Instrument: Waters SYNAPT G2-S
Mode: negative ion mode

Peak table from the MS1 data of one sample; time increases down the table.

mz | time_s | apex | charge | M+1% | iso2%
913.501 | 613 | 7.3e2 | - | - | -
888.452 | 614 | 1.1e3 | - | - | -
279.232 | 614 | 7.7e2 | - | - | -
899.490 | 614 | 7.5e2 | - | - | -
192.083 | 614 | 6.1e2 | - | - | -
578.345 | 614 | 5.6e2 | - | - | -
893.540 | 615 | 9.1e2 | 1 | 75 | -
955.547 | 615 | 7.7e2 | - | - | -
758.390 | 615 | 6.8e2 | - | - | -
715.366 | 615 | 5.5e2 | - | - | -
502.292 | 617 | 3.9e3 | - | - | -
616.360 | 617 | 2.3e3 | - | - | -
879.503 | 617 | 1.6e3 | 1 | 69 | -
534.261 | 617 | 1.1e3 | - | - | -
800.457 | 617 | 1.0e3 | - | - | -
777.415 | 617 | 7.9e2 | - | - | -
796.582 | 617 | 7.8e2 | - | - | -
688.381 | 617 | 6.4e2 | - | - | -
708.245 | 617 | 5.3e2 | - | - | -
866.459 | 618 | 4.0e3 | 1 | 57 | -
843.464 | 618 | 3.3e3 | - | - | -
864.447 | 618 | 2.9e3 | - | - | -
814.431 | 618 | 2.2e3 | 1 | 67 | -
845.478 | 618 | 1.6e3 | - | - | -
495.308 | 618 | 1.6e3 | - | - | -
494.360 | 618 | 1.4e3 | - | - | -
839.434 | 618 | 1.3e3 | - | - | -
851.470 | 618 | 1.2e3 | - | - | -
874.504 | 618 | 1.1e3 | - | - | -
850.483 | 618 | 9.5e2 | - | - | -
973.525 | 618 | 7.9e2 | - | - | -
694.391 | 618 | 7.7e2 | - | - | -
417.240 | 618 | 5.9e2 | - | - | -
848.446 | 619 | 4.1e3 | - | - | -
880.596 | 619 | 2.1e3 | - | - | -
609.323 | 619 | 2.0e3 | - | - | -
521.288 | 619 | 2.0e3 | - | - | -
923.509 | 619 | 1.8e3 | 1 | 61 | -
873.457 | 619 | 1.6e3 | - | - | -
841.448 | 619 | 1.6e3 | - | - | -
816.442 | 619 | 1.5e3 | 1 | 49 | -
624.347 | 619 | 1.3e3 | - | - | -
826.472 | 619 | 1.3e3 | - | - | -
295.227 | 619 | 1.1e3 | - | - | -
962.489 | 619 | 1.1e3 | - | - | -
808.430 | 619 | 9.3e2 | - | - | -
900.492 | 619 | 9.2e2 | - | - | -
648.349 | 619 | 8.8e2 | - | - | -
907.530 | 619 | 8.7e2 | - | - | -
751.541 | 619 | 8.2e2 | - | - | -
869.477 | 619 | 7.9e2 | - | - | -
136.892 | 619 | 7.8e2 | - | - | -
902.543 | 620 | 4.0e3 | - | - | -
951.503 | 620 | 2.8e3 | 1 | 46 | -
765.523 | 620 | 2.6e3 | - | - | -
855.500 | 620 | 2.3e3 | - | - | -
915.518 | 620 | 2.3e3 | - | - | -
945.493 | 620 | 2.2e3 | 1 | 51 | -
917.534 | 620 | 2.1e3 | - | - | -
435.251 | 620 | 1.7e3 | - | - | -
796.530 | 620 | 1.6e3 | - | - | -
919.546 | 620 | 1.4e3 | - | - | -
782.494 | 620 | 1.4e3 | - | - | -
821.525 | 620 | 1.3e3 | - | - | -
733.375 | 620 | 1.2e3 | - | - | -
847.531 | 620 | 1.1e3 | 1 | 65 | -
930.501 | 620 | 1.1e3 | - | - | -
895.513 | 620 | 1.1e3 | - | - | -
889.471 | 620 | 1.0e3 | - | - | -
463.283 | 620 | 1.0e3 | - | - | -
419.256 | 620 | 9.6e2 | - | - | -
892.523 | 620 | 8.8e2 | - | - | -
466.305 | 620 | 8.5e2 | - | - | -
829.483 | 620 | 7.7e2 | - | - | -
764.404 | 620 | 7.5e2 | - | - | -
632.356 | 620 | 6.9e2 | - | - | -
923.474 | 620 | 6.6e2 | - | - | -
663.338 | 620 | 6.5e2 | - | - | -
474.285 | 620 | 6.2e2 | - | - | -
576.329 | 620 | 6.1e2 | - | - | -
784.513 | 620 | 5.9e2 | - | - | -
731.484 | 620 | 5.3e2 | - | - | -
999.638 | 621 | 4.1e3 | - | - | -
622.335 | 621 | 3.5e3 | 1 | 47 | -
704.376 | 621 | 3.0e3 | 1 | 52 | -
852.480 | 621 | 1.2e3 | 1 | 52 | -
903.487 | 621 | 1.1e3 | - | - | -
917.502 | 621 | 9.7e2 | - | - | -
850.559 | 621 | 9.6e2 | - | - | -
906.503 | 621 | 9.5e2 | - | - | -
889.503 | 621 | 9.4e2 | - | - | -
880.497 | 621 | 9.3e2 | - | - | -
862.549 | 621 | 9.1e2 | - | - | -
872.491 | 621 | 5.5e2 | - | - | -
504.309 | 622 | 2.0e3 | - | - | -
861.504 | 622 | 1.2e3 | - | - | -
718.355 | 622 | 1.1e3 | 1 | 52 | -
801.453 | 622 | 7.2e2 | - | - | -
752.375 | 622 | 5.5e2 | - | - | -
634.334 | 623 | 2.2e3 | 1 | 41 | -
916.521 | 623 | 1.5e3 | - | - | -
556.318 | 623 | 8.1e2 | - | - | -
563.334 | 623 | 8.0e2 | - | - | -
905.492 | 623 | 6.4e2 | - | - | -
564.330 | 623 | 6.3e2 | - | - | -
683.341 | 623 | 5.3e2 | - | - | -
466.294 | 624 | 2.6e3 | - | - | -
849.448 | 624 | 2.2e3 | - | - | -
662.330 | 624 | 1.6e3 | 1 | 41 | -
935.512 | 624 | 1.6e3 | - | - | -
844.505 | 624 | 7.5e2 | - | - | -
936.549 | 624 | 5.3e2 | - | - | -
616.361 | 625 | 3.8e3 | - | - | -
893.484 | 625 | 1.2e3 | - | - | -
957.435 | 625 | 1.1e3 | - | - | -
492.308 | 625 | 7.2e2 | - | - | -
552.329 | 625 | 7.0e2 | - | - | -
959.454 | 626 | 1.5e3 | - | - | -
958.444 | 626 | 1.1e3 | - | - | -
944.475 | 626 | 8.8e2 | - | - | -
879.456 | 626 | 7.3e2 | - | - | -
554.345 | 628 | 2.3e3 | - | - | -
749.575 | 628 | 2.3e3 | - | - | -
929.498 | 628 | 1.4e3 | - | - | -
845.483 | 628 | 1.1e3 | - | - | -
868.480 | 628 | 1.1e3 | - | - | -
471.266 | 628 | 8.9e2 | - | - | -
677.348 | 628 | 8.1e2 | - | - | -
934.495 | 628 | 7.8e2 | - | - | -
199.090 | 628 | 6.0e2 | - | - | -
489.276 | 629 | 1.9e3 | - | - | -
895.479 | 629 | 7.8e2 | - | - | -
861.439 | 629 | 7.8e2 | - | - | -
152.996 | 629 | 6.7e2 | - | - | -
692.375 | 629 | 6.6e2 | - | - | -
825.402 | 629 | 6.2e2 | - | - | -
185.075 | 629 | 5.9e2 | - | - | -
347.259 | 630 | 2.0e3 | - | - | -
960.460 | 630 | 1.0e3 | - | - | -
873.503 | 630 | 8.4e2 | - | - | -
828.474 | 630 | 8.1e2 | - | - | -
904.497 | 630 | 7.0e2 | - | - | -
871.444 | 630 | 6.2e2 | - | - | -
824.441 | 630 | 5.6e2 | - | - | -
989.482 | 630 | 5.4e2 | - | - | -
934.450 | 631 | 2.7e3 | - | - | -
746.388 | 631 | 1.1e3 | - | - | -
816.432 | 631 | 9.4e2 | - | - | -
865.427 | 631 | 7.7e2 | - | - | -
877.466 | 631 | 6.8e2 | - | - | -
418.299 | 631 | 6.7e2 | - | - | -
983.465 | 632 | 2.1e3 | 1 | 57 | -
879.591 | 632 | 7.9e2 | - | - | -
887.487 | 632 | 7.8e2 | - | - | -
1011.484 | 632 | 6.2e2 | - | - | -
815.550 | 632 | 6.2e2 | - | - | -
876.532 | 632 | 5.8e2 | - | - | -
527.308 | 632 | 5.6e2 | - | - | -
917.425 | 632 | 5.5e2 | - | - | -
805.501 | 632 | 5.3e2 | - | - | -
507.287 | 632 | 5.3e2 | - | - | -
915.519 | 633 | 1.9e3 | - | - | -
676.345 | 633 | 1.9e3 | - | - | -
885.474 | 633 | 7.8e2 | - | - | -
889.468 | 633 | 7.6e2 | - | - | -
965.425 | 634 | 3.1e3 | - | - | -
988.478 | 634 | 1.5e3 | - | - | -
862.540 | 634 | 1.2e3 | - | - | -
967.432 | 634 | 1.2e3 | - | - | -
933.442 | 634 | 1.1e3 | - | - | -
602.215 | 634 | 1.0e3 | - | - | -
764.548 | 634 | 9.9e2 | - | - | -
690.361 | 634 | 9.3e2 | - | - | -
951.500 | 634 | 8.8e2 | - | - | -
933.488 | 634 | 8.6e2 | - | - | -
815.484 | 634 | 8.2e2 | - | - | -
863.421 | 634 | 6.6e2 | - | - | -
839.427 | 634 | 6.6e2 | - | - | -
762.415 | 634 | 6.4e2 | - | - | -
982.523 | 635 | 1.5e3 | - | - | -
905.504 | 635 | 1.3e3 | - | - | -
865.438 | 635 | 1.3e3 | - | - | -
718.391 | 635 | 1.0e3 | - | - | -
1009.471 | 635 | 9.4e2 | - | - | -
817.446 | 635 | 8.4e2 | - | - | -
793.551 | 635 | 8.4e2 | - | - | -
810.552 | 635 | 8.2e2 | - | - | -
535.304 | 635 | 5.9e2 | - | - | -
886.466 | 635 | 5.1e2 | - | - | -
467.299 | 636 | 3.4e3 | - | - | -
578.346 | 636 | 8.1e2 | - | - | -
635.337 | 636 | 5.8e2 | - | - | -
920.545 | 636 | 5.6e2 | - | - | -
870.479 | 636 | 4.4e2 | - | - | -
957.441 | 637 | 1.2e3 | - | - | -
806.593 | 637 | 8.1e2 | - | - | -
774.417 | 637 | 6.7e2 | - | - | -
621.370 | 637 | 6.2e2 | - | - | -
904.526 | 637 | 5.4e2 | - | - | -
743.486 | 637 | 4.5e2 | - | - | -
966.427 | 639 | 2.1e3 | - | - | -
899.524 | 639 | 2.1e3 | 1 | 61 | -
808.519 | 639 | 1.2e3 | - | - | -
935.538 | 639 | 1.2e3 | - | - | -
796.520 | 639 | 1.1e3 | - | - | -
821.511 | 639 | 1.0e3 | - | - | -
888.483 | 639 | 9.8e2 | - | - | -
870.547 | 639 | 8.9e2 | - | - | -
550.314 | 639 | 7.3e2 | - | - | -
893.539 | 639 | 7.2e2 | - | - | -
823.539 | 639 | 5.6e2 | - | - | -
803.469 | 639 | 5.0e2 | - | - | -
798.421 | 639 | 4.3e2 | - | - | -
819.499 | 640 | 2.5e3 | - | - | -
331.231 | 640 | 2.5e3 | - | - | -
490.356 | 640 | 1.6e3 | 1 | 32 | -
648.350 | 640 | 1.3e3 | - | - | -
893.489 | 640 | 1.3e3 | - | - | -
897.493 | 640 | 7.3e2 | - | - | -
794.533 | 640 | 6.8e2 | - | - | -
812.576 | 640 | 5.7e2 | - | - | -
892.468 | 641 | 1.7e3 | - | - | -
859.488 | 641 | 1.6e3 | - | - | -
719.540 | 641 | 1.0e3 | - | - | -
930.496 | 641 | 1.0e3 | - | - | -
862.518 | 641 | 9.9e2 | - | - | -
887.481 | 641 | 8.7e2 | - | - | -
913.490 | 641 | 7.2e2 | - | - | -
874.558 | 641 | 6.9e2 | - | - | -
962.490 | 641 | 5.9e2 | - | - | -
616.361 | 641 | 5.4e2 | - | - | -
838.592 | 641 | 4.6e2 | - | - | -
845.486 | 642 | 1.5e3 | - | - | -
872.450 | 642 | 1.5e3 | - | - | -
689.555 | 642 | 1.4e3 | - | - | -
984.480 | 642 | 1.2e3 | - | - | -
832.514 | 642 | 1.1e3 | - | - | -
875.530 | 642 | 9.1e2 | - | - | -
810.518 | 642 | 6.5e2 | - | - | -
816.504 | 642 | 5.9e2 | - | - | -
873.474 | 642 | 4.6e2 | - | - | -
792.533 | 643 | 1.8e3 | - | - | -
879.512 | 643 | 1.4e3 | - | - | -
837.541 | 643 | 1.0e3 | - | - | -
805.486 | 643 | 9.0e2 | - | - | -
863.491 | 643 | 5.1e2 | - | - | -
935.453 | 644 | 1.7e3 | - | - | -
765.504 | 644 | 1.5e3 | - | - | -
850.456 | 644 | 1.4e3 | - | - | -
918.536 | 644 | 1.3e3 | - | - | -
845.426 | 644 | 9.8e2 | - | - | -
909.484 | 644 | 9.5e2 | - | - | -
894.501 | 644 | 8.6e2 | - | - | -
758.386 | 644 | 8.4e2 | - | - | -
845.462 | 644 | 8.2e2 | - | - | -
764.555 | 644 | 7.2e2 | - | - | -
824.444 | 644 | 7.2e2 | - | - | -
393.240 | 644 | 6.9e2 | - | - | -
761.533 | 644 | 6.7e2 | - | - | -
893.527 | 644 | 6.2e2 | - | - | -
762.417 | 644 | 6.1e2 | - | - | -
880.598 | 644 | 5.4e2 | - | - | -
830.492 | 644 | 5.3e2 | - | - | -
885.591 | 645 | 1.8e3 | - | - | -
903.548 | 645 | 1.8e3 | - | - | -
907.525 | 645 | 1.4e3 | - | - | -
844.527 | 645 | 8.5e2 | - | - | -
535.302 | 645 | 4.8e2 | - | - | -
490.357 | 646 | 1.0e3 | - | - | -
772.579 | 646 | 9.3e2 | - | - | -
772.400 | 646 | 9.2e2 | - | - | -
919.551 | 646 | 7.9e2 | - | - | -
492.309 | 646 | 6.5e2 | - | - | -
459.293 | 646 | 6.2e2 | - | - | -
666.400 | 646 | 5.7e2 | - | - | -
830.514 | 646 | 5.3e2 | - | - | -
887.452 | 646 | 5.3e2 | - | - | -
498.263 | 646 | 5.2e2 | - | - | -
724.500 | 646 | 5.2e2 | - | - | -
861.539 | 647 | 3.9e3 | - | - | -
874.452 | 647 | 7.8e2 | - | - | -
906.505 | 647 | 7.6e2 | - | - | -
886.471 | 647 | 7.4e2 | - | - | -
893.470 | 647 | 6.2e2 | - | - | -
803.516 | 647 | 6.1e2 | - | - | -
885.672 | 647 | 6.1e2 | - | - | -
862.443 | 647 | 5.1e2 | - | - | -
776.597 | 647 | 4.9e2 | - | - | -
873.542 | 648 | 1.6e3 | - | - | -
471.267 | 648 | 1.3e3 | - | - | -
897.543 | 648 | 9.4e2 | - | - | -
850.485 | 648 | 8.7e2 | - | - | -
936.457 | 648 | 8.2e2 | - | - | -
908.531 | 648 | 8.0e2 | - | - | -
928.482 | 648 | 6.6e2 | - | - | -
664.382 | 648 | 6.0e2 | - | - | -
815.551 | 648 | 5.9e2 | - | - | -
817.454 | 648 | 5.8e2 | - | - | -
983.475 | 650 | 1.3e3 | - | - | -
706.390 | 650 | 1.3e3 | 1 | 45 | -
869.480 | 650 | 8.2e2 | - | - | -
807.522 | 650 | 7.3e2 | - | - | -
890.561 | 650 | 6.5e2 | - | - | -
894.488 | 650 | 6.1e2 | - | - | -
806.526 | 650 | 5.8e2 | - | - | -
831.500 | 651 | 2.1e3 | - | - | -
847.533 | 651 | 1.2e3 | 1 | 81 | -
786.510 | 651 | 1.1e3 | - | - | -
760.400 | 651 | 9.0e2 | - | - | -
918.543 | 651 | 8.9e2 | - | - | -
810.557 | 651 | 8.5e2 | - | - | -
468.307 | 651 | 7.1e2 | - | - | -
793.555 | 651 | 7.1e2 | - | - | -
876.529 | 651 | 7.1e2 | - | - | -
870.516 | 651 | 6.8e2 | - | - | -
890.507 | 651 | 5.4e2 | - | - | -
822.514 | 651 | 5.4e2 | - | - | -
99.926 | 651 | 5.2e2 | - | - | -
803.474 | 651 | 5.2e2 | - | - | -
872.534 | 652 | 2.5e3 | - | - | -
550.224 | 652 | 1.6e3 | - | - | -
844.459 | 652 | 1.2e3 | - | - | -
892.460 | 652 | 9.1e2 | - | - | -
889.488 | 652 | 8.8e2 | - | - | -
820.526 | 652 | 7.9e2 | - | - | -
900.504 | 652 | 6.5e2 | - | - | -
279.234 | 652 | 5.3e2 | - | - | -
311.168 | 652 | 4.8e2 | - | - | -
809.513 | 653 | 9.3e2 | - | - | -
786.495 | 653 | 8.0e2 | - | - | -
935.532 | 653 | 8.0e2 | - | - | -
788.512 | 653 | 7.6e2 | - | - | -
852.488 | 653 | 7.5e2 | - | - | -
801.550 | 653 | 5.5e2 | - | - | -
676.381 | 653 | 3.8e2 | - | - | -
688.546 | 654 | 2.9e3 | - | - | -
467.306 | 654 | 2.9e3 | - | - | -
283.111 | 654 | 1.9e3 | - | - | -
620.357 | 654 | 7.8e2 | - | - | -
862.529 | 654 | 7.8e2 | - | - | -
678.396 | 654 | 6.0e2 | - | - | -
862.570 | 654 | 5.5e2 | - | - | -
816.566 | 654 | 5.2e2 | - | - | -
887.441 | 654 | 4.7e2 | - | - | -
776.537 | 655 | 1.3e3 | - | - | -
826.483 | 655 | 1.2e3 | - | - | -
892.506 | 655 | 7.4e2 | - | - | -
847.546 | 655 | 7.3e2 | - | - | -
720.407 | 655 | 6.6e2 | - | - | -
821.504 | 655 | 6.6e2 | - | - | -
797.652 | 655 | 6.6e2 | - | - | -
333.246 | 655 | 5.0e2 | - | - | -
541.269 | 656 | 1.9e3 | - | - | -
744.407 | 656 | 1.8e3 | 1 | 49 | -
474.123 | 656 | 7.9e2 | - | - | -
724.513 | 656 | 7.8e2 | - | - | -
636.349 | 656 | 6.6e2 | - | - | -
893.488 | 656 | 6.6e2 | - | - | -
887.370 | 656 | 5.0e2 | - | - | -
765.524 | 657 | 2.8e3 | - | - | -
490.280 | 657 | 1.9e3 | - | - | -
474.252 | 657 | 1.3e3 | - | - | -
474.214 | 657 | 1.1e3 | - | - | -
902.500 | 657 | 8.3e2 | - | - | -
462.325 | 657 | 7.3e2 | - | - | -
803.625 | 657 | 6.9e2 | - | - | -
443.235 | 657 | 6.0e2 | - | - | -
898.578 | 657 | 5.6e2 | - | - | -
876.562 | 657 | 5.4e2 | - | - | -
474.064 | 657 | 5.3e2 | - | - | -
904.554 | 657 | 5.1e2 | - | - | -
845.672 | 657 | 4.9e2 | - | - | -
891.459 | 658 | 1.7e3 | - | - | -
474.149 | 658 | 9.7e2 | - | - | -
935.511 | 658 | 5.7e2 | - | - | -
474.318 | 659 | 1.8e3 | - | - | -
474.341 | 659 | 1.0e3 | - | - | -
474.166 | 659 | 1.0e3 | - | - | -
796.537 | 659 | 7.1e2 | - | - | -
381.337 | 659 | 4.7e2 | - | - | -
863.534 | 659 | 4.6e2 | - | - | -
506.324 | 661 | 1.6e3 | - | - | -
862.546 | 661 | 1.6e3 | - | - | -
441.219 | 661 | 1.5e3 | - | - | -
888.495 | 661 | 1.2e3 | - | - | -
907.529 | 661 | 1.0e3 | - | - | -
474.219 | 661 | 7.8e2 | - | - | -
564.329 | 661 | 7.6e2 | - | - | -
803.509 | 661 | 5.5e2 | - | - | -
897.547 | 661 | 4.7e2 | - | - | -
905.516 | 662 | 9.3e2 | - | - | -
474.242 | 662 | 8.8e2 | - | - | -
846.484 | 662 | 7.5e2 | - | - | -
395.256 | 662 | 7.1e2 | - | - | -
770.567 | 663 | 3.4e3 | - | - | -
819.499 | 663 | 2.5e3 | - | - | -
715.492 | 663 | 1.5e3 | - | - | -
474.190 | 663 | 7.2e2 | - | - | -
852.532 | 663 | 5.9e2 | - | - | -
798.542 | 663 | 5.3e2 | - | - | -
